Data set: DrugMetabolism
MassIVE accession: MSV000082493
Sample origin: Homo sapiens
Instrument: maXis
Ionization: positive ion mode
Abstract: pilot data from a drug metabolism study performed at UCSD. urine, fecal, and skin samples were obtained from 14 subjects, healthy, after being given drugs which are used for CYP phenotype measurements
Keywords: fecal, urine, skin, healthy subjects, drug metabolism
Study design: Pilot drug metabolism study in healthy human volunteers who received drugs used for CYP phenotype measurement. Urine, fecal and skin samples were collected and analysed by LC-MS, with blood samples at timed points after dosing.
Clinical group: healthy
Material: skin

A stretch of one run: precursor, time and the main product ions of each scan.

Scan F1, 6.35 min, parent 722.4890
n | ProductMz | relative abundance %
1 | 117.086 | 7
2 | 383.139 | 5
3 | 439.199 | 6
4 | 495.267 | 18
5 | 496.273 | 5
6 | 551.329 | 22
7 | 552.331 | 14
8 | 607.391 | 37
9 | 608.398 | 15
10 | 663.453 | 100
11 | 664.457 | 47
12 | 665.463 | 10
13 | 685.436 | 23

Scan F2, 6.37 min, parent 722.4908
n | ProductMz | relative abundance %
1 | 117.087 | 5
2 | 175.131 | 4
3 | 439.202 | 7
4 | 495.267 | 21
5 | 496.269 | 9
6 | 551.330 | 27
7 | 552.331 | 10
8 | 607.393 | 47
9 | 608.395 | 18
10 | 609.398 | 7
11 | 663.454 | 100
12 | 664.458 | 53
13 | 665.464 | 17
14 | 685.436 | 18
15 | 686.441 | 6

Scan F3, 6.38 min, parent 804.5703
n | ProductMz | relative abundance %
1 | 99.075 | 33
2 | 101.096 | 45
3 | 108.082 | 34
4 | 115.073 | 44
5 | 117.088 | 100
6 | 157.099 | 25
7 | 157.120 | 28
8 | 159.136 | 36
9 | 175.131 | 65
10 | 185.115 | 40
11 | 186.123 | 86
12 | 215.144 | 70
13 | 233.176 | 48
14 | 244.166 | 74
15 | 273.189 | 63
16 | 291.220 | 28
17 | 302.207 | 61
18 | 331.224 | 30
19 | 389.260 | 44
20 | 447.291 | 52
21 | 505.332 | 41
22 | 563.379 | 45
23 | 621.416 | 31
24 | 679.462 | 33
25 | 737.504 | 52
26 | 800.537 | 35
27 | 801.036 | 26
28 | 801.547 | 21

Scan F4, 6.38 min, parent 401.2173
n | ProductMz | relative abundance %
1 | 115.959 | 16
2 | 132.973 | 7
3 | 136.068 | 8
4 | 163.075 | 31
5 | 210.920 | 8
6 | 215.111 | 8
7 | 217.011 | 7
8 | 229.069 | 9
9 | 278.082 | 12
10 | 279.097 | 8
11 | 299.152 | 16
12 | 325.151 | 14
13 | 348.993 | 8
14 | 352.680 | 100
15 | 353.177 | 19
16 | 353.671 | 26
17 | 354.182 | 24
18 | 357.994 | 14
19 | 358.984 | 8
20 | 376.998 | 7
21 | 378.004 | 14
22 | 379.004 | 9
23 | 379.877 | 9
24 | 381.348 | 8
25 | 387.028 | 14
26 | 389.710 | 15
27 | 399.239 | 16
28 | 399.309 | 34

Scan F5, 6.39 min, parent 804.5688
n | ProductMz | relative abundance %
1 | 99.076 | 43
2 | 101.092 | 45
3 | 117.087 | 80
4 | 157.121 | 36
5 | 159.133 | 36
6 | 175.130 | 100
7 | 186.122 | 80
8 | 215.149 | 68
9 | 233.174 | 49
10 | 244.165 | 96
11 | 273.189 | 76
12 | 302.205 | 52
13 | 302.711 | 22
14 | 331.229 | 63
15 | 360.251 | 33
16 | 371.236 | 19
17 | 389.251 | 32
18 | 447.296 | 67
19 | 505.337 | 34
20 | 563.381 | 34
21 | 621.420 | 20
22 | 679.467 | 39
23 | 719.487 | 20
24 | 737.502 | 21
25 | 738.516 | 30
26 | 801.046 | 53
27 | 801.537 | 57
28 | 802.043 | 22

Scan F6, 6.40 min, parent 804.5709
n | ProductMz | relative abundance %
1 | 99.075 | 49
2 | 101.093 | 29
3 | 108.088 | 20
4 | 115.069 | 26
5 | 117.088 | 58
6 | 137.102 | 19
7 | 157.100 | 28
8 | 159.135 | 23
9 | 175.131 | 38
10 | 186.125 | 67
11 | 206.140 | 18
12 | 215.143 | 100
13 | 233.174 | 79
14 | 244.165 | 68
15 | 273.187 | 49
16 | 302.213 | 37
17 | 331.225 | 31
18 | 389.258 | 34
19 | 447.293 | 35
20 | 505.333 | 33
21 | 561.355 | 19
22 | 563.375 | 26
23 | 621.417 | 30
24 | 679.463 | 26
25 | 737.500 | 28
26 | 800.536 | 56
27 | 801.044 | 41
28 | 802.034 | 21

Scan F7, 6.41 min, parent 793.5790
n | ProductMz | relative abundance %
1 | 101.092 | 15
2 | 108.084 | 19
3 | 115.072 | 14
4 | 117.087 | 100
5 | 137.106 | 29
6 | 157.121 | 21
7 | 166.136 | 15
8 | 175.129 | 39
9 | 176.134 | 12
10 | 195.146 | 21
11 | 204.154 | 19
12 | 206.137 | 13
13 | 224.170 | 19
14 | 233.173 | 54
15 | 258.164 | 14
16 | 262.196 | 19
17 | 291.218 | 52
18 | 291.708 | 12
19 | 291.730 | 13
20 | 349.264 | 17
21 | 350.265 | 10
22 | 367.267 | 13
23 | 408.293 | 10
24 | 651.466 | 9
25 | 663.458 | 12
26 | 787.461 | 10
27 | 789.591 | 22
28 | 789.866 | 23

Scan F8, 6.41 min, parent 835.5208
n | ProductMz | relative abundance %
1 | 117.087 | 12
2 | 135.090 | 8
3 | 157.121 | 18
4 | 173.075 | 100
5 | 173.108 | 10
6 | 174.084 | 9
7 | 175.128 | 14
8 | 215.153 | 20
9 | 233.180 | 26
10 | 279.205 | 8
11 | 329.254 | 10
12 | 337.114 | 13
13 | 351.293 | 8
14 | 380.236 | 14
15 | 409.767 | 14
16 | 438.288 | 13
17 | 447.287 | 10
18 | 486.365 | 10
19 | 505.340 | 11
20 | 523.403 | 12
21 | 555.399 | 9
22 | 585.418 | 10
23 | 673.001 | 11
24 | 698.966 | 10
25 | 828.384 | 12
26 | 831.536 | 10
27 | 833.039 | 13
28 | 833.581 | 10

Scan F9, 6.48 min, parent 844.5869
n | ProductMz | relative abundance %
1 | 99.075 | 17
2 | 115.071 | 25
3 | 117.089 | 28
4 | 137.126 | 9
5 | 173.059 | 12
6 | 195.146 | 12
7 | 233.171 | 24
8 | 292.872 | 10
9 | 415.255 | 12
10 | 445.299 | 11
11 | 447.298 | 11
12 | 496.334 | 17
13 | 546.353 | 11
14 | 630.610 | 10
15 | 663.451 | 9
16 | 682.650 | 10
17 | 789.855 | 13
18 | 800.820 | 11
19 | 840.543 | 13
20 | 840.676 | 10
21 | 841.122 | 13
22 | 841.563 | 22
23 | 841.626 | 14
24 | 841.738 | 22
25 | 841.921 | 19
26 | 842.245 | 51
27 | 842.594 | 9
28 | 844.586 | 100

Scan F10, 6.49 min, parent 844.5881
n | ProductMz | relative abundance %
1 | 117.088 | 9
2 | 175.132 | 13
3 | 176.143 | 8
4 | 206.147 | 8
5 | 233.171 | 9
6 | 252.158 | 8
7 | 283.204 | 9
8 | 337.116 | 12
9 | 356.074 | 8
10 | 365.135 | 17
11 | 370.283 | 8
12 | 418.287 | 7
13 | 431.202 | 8
14 | 543.876 | 7
15 | 775.109 | 9
16 | 840.668 | 18
17 | 840.797 | 11
18 | 841.518 | 12
19 | 841.580 | 33
20 | 841.650 | 16
21 | 841.906 | 35
22 | 842.093 | 10
23 | 842.137 | 7
24 | 842.244 | 27
25 | 842.416 | 13
26 | 842.589 | 19
27 | 842.900 | 10
28 | 844.577 | 100

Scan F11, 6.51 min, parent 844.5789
n | ProductMz | relative abundance %
1 | 117.087 | 7
2 | 137.099 | 4
3 | 157.101 | 4
4 | 176.145 | 4
5 | 180.110 | 5
6 | 195.801 | 4
7 | 233.173 | 7
8 | 273.173 | 5
9 | 326.168 | 4
10 | 365.128 | 5
11 | 560.429 | 4
12 | 563.386 | 7
13 | 621.417 | 5
14 | 639.851 | 4
15 | 737.501 | 5
16 | 786.604 | 6
17 | 789.862 | 5
18 | 806.810 | 4
19 | 840.658 | 8
20 | 841.573 | 15
21 | 841.647 | 4
22 | 841.696 | 11
23 | 841.899 | 9
24 | 842.064 | 4
25 | 842.242 | 17
26 | 842.581 | 7
27 | 842.615 | 12
28 | 844.585 | 100

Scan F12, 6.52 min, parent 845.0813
n | ProductMz | relative abundance %
1 | 81.026 | 4
2 | 117.090 | 3
3 | 137.109 | 4
4 | 159.144 | 4
5 | 175.132 | 10
6 | 186.124 | 7
7 | 193.766 | 4
8 | 217.174 | 3
9 | 233.173 | 4
10 | 245.161 | 3
11 | 299.200 | 3
12 | 323.734 | 4
13 | 337.250 | 3
14 | 537.490 | 3
15 | 810.779 | 3
16 | 841.587 | 6
17 | 841.683 | 4
18 | 841.912 | 20
19 | 842.091 | 6
20 | 842.259 | 9
21 | 842.585 | 14
22 | 842.659 | 4
23 | 842.915 | 9
24 | 843.027 | 3
25 | 843.120 | 4
26 | 843.324 | 3
27 | 843.574 | 23
28 | 845.080 | 100
